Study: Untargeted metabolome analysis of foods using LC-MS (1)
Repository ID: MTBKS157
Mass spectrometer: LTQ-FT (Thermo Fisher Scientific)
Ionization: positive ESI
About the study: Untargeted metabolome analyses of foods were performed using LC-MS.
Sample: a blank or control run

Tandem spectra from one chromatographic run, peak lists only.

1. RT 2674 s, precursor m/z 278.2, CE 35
261.1=100 / 260.1=26 / 242.6=61 / 237.1=17 / 229.1=62 / 225.0=74 / 215.2=42 / 206.9=72 / 201.3=31 / 188.9=55

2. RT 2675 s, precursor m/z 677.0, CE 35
658.4=100 / 604.3=20

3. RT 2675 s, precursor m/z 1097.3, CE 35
1074.8=59 / 880.0=89 / 477.5=100

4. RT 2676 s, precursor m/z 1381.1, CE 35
1347.5=100 / 841.1=14 / 445.6=13

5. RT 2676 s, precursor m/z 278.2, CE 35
260.8=18 / 260.1=37 / 249.2=6 / 242.7=100 / 236.9=9 / 233.3=8 / 216.0=19 / 209.1=11 / 203.8=6 / 193.0=14 / 187.1=7 / 143.0=4 / 129.1=4 / 92.8=5

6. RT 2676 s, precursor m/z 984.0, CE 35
768.9=100

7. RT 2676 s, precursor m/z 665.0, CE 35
629.0=48 / 613.4=100 / 478.1=10 / 460.8=31 / 444.8=20

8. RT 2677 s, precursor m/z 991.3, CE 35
784.4=100 / 461.1=44

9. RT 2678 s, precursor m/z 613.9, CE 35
601.5=100 / 595.6=10 / 228.0=20

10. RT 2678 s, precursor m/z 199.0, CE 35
181.2=100 / 171.3=8 / 163.1=47 / 158.0=75 / 156.9=15 / 142.2=28 / 136.0=15 / 121.1=28 / 114.0=11 / 111.7=13 / 110.6=13 / 96.9=49 / 84.9=10 / 82.1=10

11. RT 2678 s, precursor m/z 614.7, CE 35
597.1=72 / 549.9=37 / 525.2=57 / 509.5=100 / 461.0=37 / 424.6=65

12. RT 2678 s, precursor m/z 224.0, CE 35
207.1=54 / 205.9=3 / 200.8=7 / 183.0=100 / 181.9=10 / 176.9=5 / 150.0=5

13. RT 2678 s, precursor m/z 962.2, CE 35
881.7=100 / 798.6=46 / 658.3=64

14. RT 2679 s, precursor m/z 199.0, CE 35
176.1=45 / 163.0=16 / 158.0=100 / 157.2=30 / 152.9=12 / 140.1=13 / 124.7=11 / 122.1=28 / 121.0=46 / 111.0=37 / 96.7=14 / 68.9=9

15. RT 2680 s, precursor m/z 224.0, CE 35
209.0=5 / 207.1=52 / 206.1=2 / 204.3=4 / 200.9=15 / 182.9=100 / 109.8=4

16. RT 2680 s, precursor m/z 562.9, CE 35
503.3=50 / 425.3=100

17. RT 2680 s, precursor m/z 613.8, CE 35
604.4=48 / 507.1=100 / 281.0=71

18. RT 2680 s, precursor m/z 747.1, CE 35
728.3=8 / 710.8=100 / 703.1=99 / 685.2=12 / 643.6=26 / 577.7=37 / 509.9=11 / 455.3=38

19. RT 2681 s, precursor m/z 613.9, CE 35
575.9=100 / 561.7=70 / 468.3=79 / 392.3=79 / 341.9=60 / 334.5=46 / 297.9=43

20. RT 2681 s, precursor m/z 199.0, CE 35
189.7=21 / 180.9=53 / 179.9=9 / 163.1=11 / 158.0=100 / 143.0=10 / 135.2=16 / 125.1=9 / 123.3=15 / 105.2=14 / 97.0=37 / 92.8=11 / 83.0=36 / 72.2=21

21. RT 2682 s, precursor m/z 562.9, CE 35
545.0=56 / 538.9=100 / 442.6=88

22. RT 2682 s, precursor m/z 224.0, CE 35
207.2=10 / 200.7=11 / 196.3=5 / 183.1=100 / 178.1=29 / 177.0=10 / 161.9=10

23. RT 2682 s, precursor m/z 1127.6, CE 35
1104.6=100 / 955.5=45

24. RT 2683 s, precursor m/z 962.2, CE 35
876.5=41 / 672.0=100

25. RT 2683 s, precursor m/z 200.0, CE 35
188.0=36 / 181.1=3 / 158.8=100 / 108.0=15 / 99.9=5 / 94.2=26

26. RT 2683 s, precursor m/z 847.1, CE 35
757.0=100

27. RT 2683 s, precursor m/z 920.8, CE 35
876.6=100 / 713.1=17 / 484.1=20

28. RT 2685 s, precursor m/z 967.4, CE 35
851.5=100

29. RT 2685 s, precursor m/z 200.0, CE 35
181.8=5 / 158.9=100 / 128.2=5 / 126.2=2 / 98.3=2 / 95.2=3 / 92.7=5

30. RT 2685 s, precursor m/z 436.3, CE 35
418.8=100 / 391.0=87 / 390.3=93 / 169.2=31
